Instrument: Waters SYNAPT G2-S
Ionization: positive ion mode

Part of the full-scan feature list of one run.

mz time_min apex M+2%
273.855 4.94 2.3e2 -
310.938 4.94 2.2e2 -
114.091 4.94 2.1e2 -
134.942 4.94 2.1e2 -
242.892 5.00 4.7e2 -
771.287 5.00 4.4e2 -
250.957 5.00 4.1e2 -
247.894 5.00 3.6e2 -
243.886 5.00 3.6e2 -
193.930 5.00 3.0e2 -
211.930 5.00 2.6e2 -
124.976 5.00 2.5e2 -
241.142 5.00 2.5e2 -
218.865 5.00 2.1e2 -
226.157 5.00 2.0e2 -
325.866 5.00 1.7e2 -
193.916 5.08 6.7e2 -
523.307 5.08 6.0e2 -
263.904 5.08 3.1e2 -
282.222 5.08 2.4e2 -
311.933 5.08 1.8e2 -
318.853 5.08 1.7e2 -
156.890 5.13 1.2e3 -
179.917 5.13 7.9e2 -
161.096 5.13 4.6e2 -
140.993 5.13 4.3e2 -
193.131 5.13 3.9e2 -
258.885 5.13 3.3e2 -
133.064 5.13 2.6e2 -
303.883 5.13 2.6e2 -
411.756 5.13 1.3e2 -
126.971 5.21 1.8e3 -
309.936 5.21 1.3e3 -
286.920 5.21 1.2e3 -
191.932 5.21 8.5e2 -
197.913 5.21 6.5e2 -
168.919 5.21 4.7e2 -
270.891 5.21 3.6e2 -
246.891 5.21 3.5e2 -
153.912 5.21 3.1e2 -
116.961 5.21 2.7e2 -
210.930 5.21 2.5e2 -
216.938 5.21 2.3e2 -
172.977 5.27 8.5e2 -
196.912 5.27 7.2e2 -
214.917 5.27 4.9e2 -
114.964 5.27 4.2e2 -
782.784 5.27 3.6e2 -
193.935 5.27 3.5e2 -
174.938 5.27 2.2e2 -
271.907 5.27 1.9e2 -
104.955 5.27 1.7e2 -
218.869 5.27 1.6e2 -
117.935 5.33 1.2e3 -
117.960 5.33 1.0e3 -
768.594 5.33 7.2e2 -
150.914 5.33 6.3e2 -
237.937 5.33 5.6e2 -
255.878 5.33 2.8e2 -
138.971 5.33 1.9e2 -
782.264 5.33 1.8e2 -
102.954 5.41 4.8e2 -
357.841 5.41 4.0e2 -
158.118 5.41 3.1e2 -
292.858 5.41 2.4e2 -
212.880 5.41 2.3e2 -
208.943 5.46 2.8e3 -
236.938 5.46 2.1e3 -
269.910 5.46 1.2e3 -
301.073 5.46 5.5e2 -
187.126 5.46 4.9e2 -
201.887 5.46 3.4e2 -
251.900 5.46 2.9e2 -
221.115 5.46 2.6e2 -
313.881 5.46 2.3e2 -
402.805 5.46 1.4e2 -
135.992 5.54 6.7e2 -
222.959 5.54 6.7e2 -
220.110 5.54 6.0e2 -
188.938 5.60 5.7e2 -
307.863 5.60 4.5e2 -
192.929 5.60 4.4e2 -
100.957 5.68 2.3e3 -
449.270 5.74 2.1e3 -
331.207 5.74 1.1e3 -
139.988 5.80 4.0e3 -
755.366 5.80 3.3e3 -
724.364 5.94 2.0e3 -
115.964 6.08 2.7e3 -
821.660 6.87 4.0e3 -
113.964 6.93 3.6e3 -
137.987 6.93 2.2e3 -
848.927 7.07 2.5e3 -
118.086 7.22 1.7e3 -
115.964 7.28 3.8e3 -
848.029 7.28 3.7e3 -
560.260 7.42 3.0e3 -
117.959 7.42 1.5e3 -
477.277 7.50 2.2e3 -
337.251 7.50 1.9e3 -
560.328 7.56 3.0e3 -
271.187 7.64 2.7e3 -
641.403 7.64 1.9e3 -
821.288 7.64 1.2e3 -
593.347 7.71 3.8e3 -
550.661 7.71 2.8e3 -
848.037 7.71 2.1e3 -
614.177 7.77 2.1e3 -
682.402 7.85 2.5e3 -
215.889 7.85 1.1e3 -
141.983 7.91 3.3e3 -
649.918 7.91 3.1e3 -
619.391 7.91 2.7e3 -
492.296 7.91 2.4e3 -
794.510 8.26 3.8e3 -
713.424 8.26 3.8e3 -
296.188 8.41 4.0e3 -
707.264 10.41 4.0e3 -
837.921 10.56 4.0e3 -
830.931 10.56 3.8e3 -
844.532 10.64 4.0e3 -
689.760 10.64 3.9e3 -
749.076 10.70 4.0e3 -
715.437 10.70 3.8e3 -
807.916 10.76 3.8e3 -
753.492 10.84 3.7e3 -
694.762 10.84 3.2e3 -
799.699 10.90 3.9e3 -
709.110 10.98 4.0e3 -
649.414 10.98 3.5e3 -
712.041 10.98 3.4e3 -
690.245 10.98 3.2e3 -
773.509 10.98 3.1e3 -
722.662 10.98 3.1e3 -
715.290 10.98 3.0e3 -
740.971 11.04 4.0e3 -
790.102 11.04 3.8e3 -
656.408 11.04 3.8e3 -
788.997 11.04 3.6e3 -
790.895 11.04 3.4e3 -
751.878 11.12 4.0e3 -
811.701 11.12 3.9e3 -
703.431 11.12 3.8e3 -
686.270 11.12 3.7e3 -
734.308 11.12 3.5e3 -
761.085 11.12 3.5e3 -
720.291 11.12 3.4e3 -
705.285 11.12 3.1e3 -
805.520 11.12 3.1e3 -
788.513 11.12 3.0e3 -
766.984 11.18 3.9e3 -
699.429 11.18 3.9e3 -
789.901 11.18 3.9e3 -
768.304 11.18 3.7e3 -
696.932 11.18 3.6e3 -
778.292 11.18 3.5e3 -
721.623 11.18 3.1e3 -
797.495 11.24 3.9e3 -
793.896 11.24 3.4e3 -
785.088 11.24 3.1e3 -
742.970 11.33 4.0e3 -
748.460 11.33 4.0e3 -
688.934 11.33 3.5e3 -
709.790 11.33 3.4e3 -
717.649 11.33 3.2e3 -
751.286 11.33 3.1e3 -
701.451 11.33 3.0e3 -
755.304 11.33 2.7e3 -
678.274 11.39 3.8e3 -
706.770 11.39 3.8e3 -
776.284 11.39 3.8e3 -
650.407 11.39 3.6e3 -
728.785 11.39 3.6e3 -
728.124 11.39 3.5e3 -
657.409 11.39 3.3e3 -
686.931 11.39 3.2e3 -
814.500 11.39 3.2e3 -
713.285 11.39 3.1e3 -
743.801 11.39 2.5e3 -
745.964 11.39 2.3e3 -
703.944 11.47 3.5e3 -
705.781 11.47 2.7e3 -
696.105 11.47 2.7e3 -
776.092 11.47 2.7e3 -
716.280 11.47 2.5e3 -
689.431 11.53 3.8e3 -
761.664 11.53 3.6e3 -
699.267 11.53 3.4e3 -
829.539 11.53 2.9e3 -
730.298 11.53 2.7e3 -
753.136 11.53 2.4e3 -
757.881 11.53 1.9e3 -
791.322 11.53 1.8e3 -
698.440 11.61 3.7e3 -
731.286 11.61 2.9e3 -
747.969 11.61 2.7e3 -
744.637 11.61 2.6e3 -
712.953 11.61 2.5e3 -
758.671 11.61 2.4e3 -
691.931 11.61 2.4e3 -
